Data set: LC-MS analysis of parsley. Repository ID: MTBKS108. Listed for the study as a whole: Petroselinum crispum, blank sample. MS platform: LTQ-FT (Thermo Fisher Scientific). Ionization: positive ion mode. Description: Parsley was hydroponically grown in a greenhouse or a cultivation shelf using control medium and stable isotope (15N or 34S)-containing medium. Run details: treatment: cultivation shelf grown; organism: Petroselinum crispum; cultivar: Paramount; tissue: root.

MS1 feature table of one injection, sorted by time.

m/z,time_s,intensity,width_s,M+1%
1213.9053,712,4.0e4,12,180
562.3652,712,3.9e4,23,-
926.0676,712,3.6e4,12,-
171.0760,712,3.4e4,26,-
612.6469,714,1.3e5,30,-
502.6195,714,1.2e5,16,-
560.7593,714,9.0e4,26,-
518.8378,714,8.9e4,32,47
425.2964,714,7.1e4,28,-
561.6343,714,6.2e4,26,-
963.5333,714,5.5e4,26,-
564.7186,714,5.3e4,24,-
559.8870,714,4.9e4,36,-
1056.8176,714,4.7e4,12,-
747.8658,714,4.6e4,28,-
707.8059,714,4.4e4,16,-
515.8632,714,4.1e4,28,-
480.8131,714,3.7e4,34,-
517.2224,714,3.6e4,39,-
327.5657,714,3.5e4,18,-
394.9165,716,1.1e5,26,-
921.4618,716,8.0e4,28,-
394.9269,716,6.7e4,26,-
368.5901,716,6.2e4,30,-
999.4424,716,4.5e4,18,-
845.0771,716,4.5e4,32,-
422.7965,716,3.0e4,19,-
537.1912,719,7.5e4,28,-
585.7751,721,1.2e5,11,57
394.9107,721,8.5e4,12,-
425.2895,721,6.9e4,32,-
460.7272,721,4.7e4,10,-
491.2078,725,1.1e5,12,22
502.5996,725,9.8e4,6,-
148.0599,725,6.8e4,16,-
503.1712,725,6.3e4,12,-
489.1921,727,7.4e4,10,15
614.3174,729,8.9e4,25,-
691.1062,729,7.8e4,13,-
504.1553,729,7.7e4,11,-
666.2074,729,7.0e4,9,29
502.6261,729,4.9e4,25,-
148.0604,729,3.5e4,13,-
330.1390,731,1.3e5,11,-
564.2125,731,4.3e4,13,-
183.0854,732,1.2e5,6,-
366.1675,734,3.5e4,9,-
221.0412,734,3.0e4,19,-
221.0421,736,4.8e4,17,-
389.1230,736,3.2e4,15,-
789.8225,738,5.4e4,23,-
368.5916,738,2.9e4,16,-
383.0947,740,1.1e5,14,10
887.2642,742,1.3e5,10,42
996.3609,742,7.8e4,10,32
624.2341,742,6.8e4,16,39
552.8774,742,6.4e4,12,-
725.2113,742,3.2e4,12,-
362.1654,742,3.1e4,14,-
638.2137,744,1.0e5,12,23
866.3352,744,9.0e4,10,42
614.2990,744,8.3e4,18,-
552.8690,744,6.8e4,20,-
381.0791,744,4.8e4,12,-
994.3455,744,4.6e4,8,-
502.6119,744,4.5e4,19,-
637.2297,744,4.4e4,12,29
789.8058,744,4.2e4,16,-
1142.3833,744,3.3e4,8,-
281.0629,744,3.2e4,18,-
669.2441,744,2.8e4,10,-
507.1917,746,1.2e5,12,15
885.2481,746,1.2e5,10,25
649.2185,746,1.1e5,8,-
505.1761,746,1.1e5,12,20
345.1390,746,7.7e4,16,13
864.3194,746,7.4e4,10,27
343.1233,746,6.8e4,14,-
441.1001,746,6.7e4,10,-
487.1654,746,5.7e4,8,-
1107.3217,746,5.4e4,10,48
1155.4143,746,5.2e4,12,-
360.1497,746,3.9e4,12,-
945.2693,746,3.5e4,8,-
603.1527,746,3.2e4,14,-
522.1913,746,3.2e4,14,23
705.1844,746,3.0e4,6,-
608.2395,746,3.0e4,10,-
681.2306,748,6.9e4,19,22
1189.4336,756,6.0e4,15,48
783.2165,767,8.9e4,8,-
519.1776,767,5.8e4,10,20
1066.3165,767,5.4e4,8,-
831.3083,767,4.5e4,10,-
1407.4280,769,5.2e4,8,58
1302.4664,769,4.8e4,10,75
502.6067,769,3.6e4,12,-
780.2879,771,1.2e5,8,38
394.9179,771,4.7e4,10,-
446.1864,771,4.2e4,12,-
